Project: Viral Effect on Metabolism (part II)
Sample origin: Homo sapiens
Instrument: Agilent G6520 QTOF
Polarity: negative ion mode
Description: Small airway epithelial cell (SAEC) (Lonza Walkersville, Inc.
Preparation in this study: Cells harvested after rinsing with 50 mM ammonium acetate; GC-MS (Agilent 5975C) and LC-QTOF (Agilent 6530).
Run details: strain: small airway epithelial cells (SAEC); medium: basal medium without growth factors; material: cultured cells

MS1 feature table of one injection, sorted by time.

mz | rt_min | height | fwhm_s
356.263 | 3.51 | 2.5e3 | 14
329.266 | 3.51 | 2.4e3 | 7
95.014 | 3.53 | 2.2e3 | 92
297.277 | 3.53 | 1.7e3 | 10
899.582 | 3.53 | 1.6e3 | 10
907.532 | 3.54 | 1.8e3 | 17
237.093 | 3.54 | 1.3e3 | 12
1041.035 | 3.54 | 1.3e3 | 10
310.278 | 3.56 | 1.8e3 | 9
901.580 | 3.56 | 1.6e3 | 9
1026.623 | 3.56 | 1.6e3 | 16
221.022 | 3.56 | 1.1e3 | 12
534.306 | 3.58 | 1.1e3 | 9
307.263 | 3.59 | 2.8e3 | 15
305.248 | 3.59 | 2.7e3 | 15
354.246 | 3.59 | 2.6e3 | 14
169.066 | 3.59 | 2.4e3 | 10
299.257 | 3.59 | 1.5e3 | 22
892.590 | 3.61 | 3.2e3 | 16
318.123 | 3.61 | 1.5e3 | 8
138.020 | 3.61 | 1.1e3 | 55
477.322 | 3.63 | 3.1e3 | 14
869.552 | 3.63 | 2.9e3 | 14
461.273 | 3.63 | 1.2e3 | 7
358.244 | 3.63 | 1.2e3 | 15
315.253 | 3.64 | 1.6e3 | 25
214.051 | 3.64 | 1.5e3 | 43
308.187 | 3.64 | 1.5e3 | 14
495.334 | 3.66 | 3.4e3 | 13
107.035 | 3.66 | 3.3e3 | 26
881.516 | 3.66 | 2.5e3 | 17
171.101 | 3.66 | 1.8e3 | 24
114.029 | 3.66 | 1.6e3 | 26
1000.608 | 3.66 | 1.4e3 | 17
998.592 | 3.66 | 1.3e3 | 17
308.191 | 3.68 | 1.2e3 | 7
843.537 | 3.69 | 3.6e3 | 15
508.294 | 3.69 | 3.1e3 | 14
303.232 | 3.69 | 1.3e3 | 13
380.255 | 3.69 | 1.2e3 | 10
321.212 | 3.69 | 1.2e3 | 17
181.064 | 3.71 | 3.5e3 | 39
212.071 | 3.71 | 2.3e3 | 16
330.977 | 3.71 | 1.2e3 | 10
149.045 | 3.73 | 3.5e3 | 30
855.501 | 3.74 | 2.9e3 | 17
312.155 | 3.76 | 1.5e3 | 25
359.126 | 3.76 | 1.3e3 | 19
184.059 | 3.78 | 3.1e3 | 35
817.523 | 3.78 | 1.9e3 | 18
546.171 | 3.79 | 1.8e3 | 42
87.009 | 3.79 | 1.5e3 | 32
903.559 | 3.79 | 1.5e3 | 20
974.592 | 3.79 | 1.4e3 | 16
267.232 | 3.81 | 1.9e3 | 17
972.577 | 3.81 | 1.8e3 | 14
352.223 | 3.81 | 1.3e3 | 17
412.129 | 3.81 | 1.1e3 | 15
536.305 | 3.83 | 1.5e3 | 17
307.098 | 3.83 | 1.4e3 | 23
537.316 | 3.83 | 1.4e3 | 18
427.128 | 3.83 | 1.3e3 | 33
467.303 | 3.84 | 3.3e3 | 14
829.484 | 3.84 | 2.4e3 | 16
121.030 | 3.84 | 2.3e3 | 75
781.481 | 3.84 | 2.2e3 | 18
171.052 | 3.84 | 1.1e3 | 7
449.293 | 3.86 | 3.3e3 | 16
780.474 | 3.86 | 2.3e3 | 16
125.021 | 3.86 | 2.0e3 | 25
401.117 | 3.86 | 1.8e3 | 32
901.547 | 3.86 | 1.4e3 | 19
791.509 | 3.86 | 1.2e3 | 18
199.079 | 3.88 | 1.3e3 | 35
803.469 | 3.88 | 1.2e3 | 11
534.289 | 3.89 | 1.2e3 | 16
287.105 | 3.91 | 1.1e3 | 11
242.219 | 3.93 | 2.1e3 | 19
533.286 | 3.94 | 2.8e3 | 18
271.227 | 3.94 | 1.8e3 | 29
251.202 | 3.94 | 1.5e3 | 17
373.173 | 3.96 | 1.3e3 | 23
285.263 | 3.96 | 1.3e3 | 10
315.108 | 3.96 | 1.2e3 | 26
531.270 | 3.98 | 1.6e3 | 21
350.264 | 3.98 | 1.3e3 | 39
270.150 | 3.99 | 1.2e3 | 41
239.120 | 4.01 | 1.8e3 | 14
132.013 | 4.01 | 1.3e3 | 42
447.135 | 4.03 | 2.7e3 | 18
250.023 | 4.03 | 1.5e3 | 11
357.179 | 4.03 | 1.4e3 | 10
287.099 | 4.03 | 1.3e3 | 11
263.052 | 4.03 | 1.2e3 | 10
205.053 | 4.04 | 2.8e3 | 145
483.270 | 4.04 | 2.7e3 | 14
365.109 | 4.04 | 1.5e3 | 46
357.184 | 4.06 | 1.3e3 | 9
294.119 | 4.08 | 1.9e3 | 64
257.140 | 4.08 | 1.2e3 | 9
174.046 | 4.09 | 1.8e3 | 18
125.017 | 4.09 | 1.7e3 | 24
395.215 | 4.09 | 1.4e3 | 28
1037.073 | 4.09 | 1.4e3 | 56
420.137 | 4.11 | 1.8e3 | 33
230.988 | 4.11 | 1.6e3 | 18
365.260 | 4.13 | 1.3e3 | 11
337.243 | 4.14 | 3.2e3 | 55
373.172 | 4.16 | 1.9e3 | 12
225.186 | 4.18 | 3.9e3 | 19
174.043 | 4.18 | 2.0e3 | 7
221.018 | 4.18 | 1.7e3 | 25
356.159 | 4.18 | 1.4e3 | 7
330.981 | 4.18 | 1.2e3 | 30
213.185 | 4.19 | 2.2e3 | 26
70.067 | 4.19 | 2.1e3 | 55
233.002 | 4.19 | 1.5e3 | 22
277.059 | 4.19 | 1.1e3 | 20
290.037 | 4.21 | 3.1e3 | 32
301.263 | 4.21 | 2.2e3 | 22
410.187 | 4.21 | 1.9e3 | 41
325.022 | 4.21 | 1.8e3 | 17
358.156 | 4.21 | 1.6e3 | 20
362.104 | 4.21 | 1.5e3 | 8
272.107 | 4.23 | 2.7e3 | 39
330.079 | 4.23 | 2.5e3 | 47
327.159 | 4.23 | 1.5e3 | 30
311.217 | 4.23 | 1.5e3 | 32
112.985 | 4.23 | 1.2e3 | 77
286.047 | 4.23 | 1.2e3 | 27
291.102 | 4.24 | 2.9e3 | 45
273.104 | 4.24 | 1.7e3 | 59
258.156 | 4.24 | 1.6e3 | 13
377.082 | 4.24 | 1.6e3 | 17
316.065 | 4.24 | 1.4e3 | 8
344.158 | 4.26 | 3.5e3 | 53
220.065 | 4.26 | 2.9e3 | 78
194.056 | 4.26 | 2.2e3 | 96
221.014 | 4.26 | 1.9e3 | 9
237.091 | 4.26 | 1.8e3 | 61
362.111 | 4.26 | 1.5e3 | 19
358.153 | 4.28 | 1.8e3 | 25
263.103 | 4.28 | 1.3e3 | 6
152.042 | 4.29 | 2.9e3 | 27
394.191 | 4.29 | 2.2e3 | 53
397.163 | 4.29 | 1.7e3 | 12
388.129 | 4.31 | 2.2e3 | 45
276.050 | 4.31 | 1.6e3 | 50
347.103 | 4.31 | 1.4e3 | 7
359.131 | 4.31 | 1.2e3 | 14
313.234 | 4.31 | 1.1e3 | 17
212.065 | 4.33 | 2.9e3 | 27
269.129 | 4.33 | 2.2e3 | 12
373.168 | 4.33 | 1.9e3 | 12
416.267 | 4.33 | 1.2e3 | 30
239.022 | 4.33 | 1.1e3 | 17
315.107 | 4.34 | 2.0e3 | 32
361.097 | 4.34 | 1.2e3 | 31
202.053 | 4.36 | 3.3e3 | 59
253.112 | 4.36 | 2.9e3 | 13
311.150 | 4.36 | 1.8e3 | 13
397.155 | 4.36 | 1.6e3 | 36
253.020 | 4.38 | 3.8e3 | 103
355.150 | 4.38 | 2.3e3 | 26
275.054 | 4.38 | 1.5e3 | 42
172.039 | 4.38 | 1.4e3 | 37
316.108 | 4.38 | 1.3e3 | 5
447.271 | 4.38 | 1.2e3 | 45
262.073 | 4.39 | 2.3e3 | 71
88.041 | 4.39 | 1.9e3 | 103
116.961 | 4.39 | 1.6e3 | 10
277.051 | 4.39 | 1.5e3 | 17
372.111 | 4.41 | 1.7e3 | 35
235.043 | 4.41 | 1.5e3 | 31
334.089 | 4.41 | 1.4e3 | 6
295.125 | 4.43 | 3.3e3 | 42
325.018 | 4.43 | 1.9e3 | 15
237.088 | 4.43 | 1.6e3 | 44
332.111 | 4.43 | 1.4e3 | 10
117.007 | 4.43 | 1.4e3 | 17
263.098 | 4.43 | 1.2e3 | 9
261.059 | 4.44 | 2.3e3 | 6
312.019 | 4.44 | 1.3e3 | 47
386.119 | 4.44 | 1.3e3 | 4
355.144 | 4.46 | 1.8e3 | 6
365.258 | 4.46 | 1.3e3 | 9
183.012 | 4.46 | 1.3e3 | 28
262.072 | 4.48 | 1.9e3 | 7
434.325 | 4.48 | 1.8e3 | 10
357.151 | 4.48 | 1.7e3 | 17
197.155 | 4.48 | 1.2e3 | 19
248.050 | 4.49 | 2.3e3 | 15
150.042 | 4.49 | 2.0e3 | 46
212.068 | 4.49 | 2.0e3 | 20
250.026 | 4.49 | 1.9e3 | 25
263.104 | 4.49 | 1.4e3 | 14
125.015 | 4.49 | 1.3e3 | 9
195.048 | 4.49 | 1.2e3 | 7
222.039 | 4.51 | 1.1e3 | 8
315.253 | 4.53 | 2.4e3 | 61
